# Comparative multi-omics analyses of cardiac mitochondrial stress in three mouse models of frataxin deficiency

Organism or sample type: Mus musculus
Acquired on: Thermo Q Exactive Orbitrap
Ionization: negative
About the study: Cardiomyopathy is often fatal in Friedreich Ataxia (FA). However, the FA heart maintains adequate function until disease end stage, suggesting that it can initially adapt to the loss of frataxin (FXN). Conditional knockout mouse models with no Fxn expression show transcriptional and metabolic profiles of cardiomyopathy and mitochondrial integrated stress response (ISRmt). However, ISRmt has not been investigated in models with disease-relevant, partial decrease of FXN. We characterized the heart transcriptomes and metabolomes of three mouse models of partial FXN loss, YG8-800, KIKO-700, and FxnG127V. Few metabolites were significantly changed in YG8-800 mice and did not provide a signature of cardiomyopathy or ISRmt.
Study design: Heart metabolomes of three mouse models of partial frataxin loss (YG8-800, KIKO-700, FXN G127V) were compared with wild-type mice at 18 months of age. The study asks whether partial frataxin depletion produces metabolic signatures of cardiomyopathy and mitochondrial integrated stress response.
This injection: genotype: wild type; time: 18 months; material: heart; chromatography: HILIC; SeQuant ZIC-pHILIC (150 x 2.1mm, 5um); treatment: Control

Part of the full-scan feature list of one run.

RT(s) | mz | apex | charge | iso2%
910 | 96.970 | 1.2e6 | - | -
910 | 75.009 | 7.1e5 | - | -
916 | 96.970 | 1.2e6 | - | -
916 | 133.014 | 5.0e5 | - | -
916 | 146.046 | 4.3e5 | - | -
920 | 145.098 | 4.2e6 | 1 | -
923 | 89.024 | 2.9e6 | - | -
923 | 422.088 | 1.3e6 | 1 | 4
924 | 230.530 | 7.7e5 | 2 | -
924 | 462.067 | 6.0e5 | 1 | 4
937 | 116.983 | 4.1e5 | 1 | -
945 | 89.024 | 2.9e6 | - | -
946 | 173.104 | 4.9e6 | 1 | -
946 | 255.108 | 3.6e5 | 1 | -
948 | 151.015 | 9.4e5 | - | -
956 | 89.024 | 2.8e6 | - | -
988 | 89.024 | 2.6e6 | - | -
993 | 146.046 | 5.1e5 | - | -
1000 | 88.004 | 8.9e5 | - | -
1000 | 155.002 | 8.1e5 | - | -
1001 | 272.883 | 6.8e5 | - | -
1001 | 134.895 | 3.7e5 | - | -
1003 | 194.906 | 4.1e6 | - | -
1003 | 195.906 | 6.5e5 | 1 | -
1012 | 155.002 | 8.0e5 | - | -
1013 | 89.024 | 2.6e6 | - | -
1017 | 155.002 | 7.6e5 | - | -
1024 | 89.024 | 2.5e6 | - | -
1030 | 89.024 | 2.6e6 | - | -
1035 | 155.002 | 7.9e5 | - | -
1038 | 141.017 | 5.6e6 | - | -
1038 | 116.929 | 2.0e6 | - | -
1038 | 99.006 | 3.7e5 | - | -
1047 | 89.024 | 2.5e6 | - | -
1051 | 89.024 | 2.4e6 | - | -
1070 | 155.002 | 8.0e5 | - | -
1071 | 89.024 | 2.4e6 | - | -
1076 | 221.025 | 1.4e6 | - | -
1077 | 179.014 | 1.3e6 | - | -
1082 | 133.014 | 4.9e5 | 1 | -
1093 | 98.025 | 1.8e6 | - | -
1102 | 83.025 | 1.6e6 | - | -
1108 | 155.002 | 4.7e5 | - | -
1114 | 146.966 | 1.5e6 | - | -
1114 | 221.025 | 1.2e6 | 1 | -
1114 | 112.052 | 8.3e5 | 1 | -
1114 | 96.970 | 5.9e5 | - | -
1114 | 155.002 | 5.4e5 | - | -
1114 | 179.014 | 5.4e5 | 1 | 23
1119 | 83.025 | 7.5e6 | 1 | -
1119 | 106.041 | 4.5e6 | 1 | -
1119 | 109.041 | 3.4e6 | 1 | -
1119 | 75.009 | 3.0e6 | - | -
1119 | 97.041 | 2.2e6 | 1 | -
1119 | 122.036 | 1.9e6 | - | -
1119 | 95.025 | 1.4e6 | - | -
1119 | 92.025 | 1.4e6 | 1 | 14
1119 | 91.030 | 1.2e6 | 1 | 5
1119 | 82.030 | 9.0e5 | 1 | 28
1119 | 110.036 | 6.9e5 | - | -
1119 | 120.057 | 4.4e5 | - | -
1119 | 132.057 | 4.1e5 | - | -
1119 | 104.025 | 3.9e5 | - | -
1124 | 98.025 | 7.7e6 | - | -
1124 | 119.035 | 1.1e6 | - | -
1126 | 75.009 | 4.3e6 | - | -
1126 | 111.020 | 2.2e6 | - | -
1126 | 97.041 | 2.0e6 | - | -
1126 | 103.004 | 1.3e6 | - | -
1126 | 115.004 | 4.1e5 | - | -
1130 | 130.015 | 8.2e5 | - | -
1130 | 119.025 | 6.0e5 | - | -
1131 | 86.025 | 1.3e6 | - | -
1131 | 91.030 | 9.6e5 | - | -
1131 | 93.009 | 7.1e5 | - | -
1131 | 94.005 | 4.6e5 | - | -
1132 | 83.025 | 7.4e6 | - | -
1132 | 98.025 | 6.7e6 | - | -
1136 | 88.988 | 8.2e5 | - | -
1136 | 149.009 | 4.4e5 | - | -
1137 | 75.009 | 4.8e6 | 1 | -
1137 | 117.019 | 3.5e6 | 1 | -
1137 | 133.014 | 2.9e6 | 1 | -
1137 | 72.993 | 1.4e6 | - | -
1137 | 103.999 | 5.4e5 | - | -
1137 | 115.004 | 4.3e5 | - | -
1139 | 114.020 | 2.9e6 | 1 | -
1139 | 112.004 | 1.5e6 | - | -
1139 | 87.009 | 7.4e5 | - | -
1139 | 118.015 | 4.3e5 | - | -
1143 | 83.025 | 1.1e7 | - | -
1144 | 76.988 | 1.2e6 | - | -
1144 | 132.030 | 7.3e5 | - | -
1148 | 168.041 | 7.2e5 | - | -
1148 | 167.046 | 6.3e5 | - | -
1148 | 157.062 | 3.7e5 | - | -
1149 | 84.009 | 2.5e6 | 1 | -
1149 | 73.017 | 2.3e6 | 1 | -
1149 | 100.004 | 1.4e6 | - | -
1149 | 92.011 | 9.5e5 | - | -
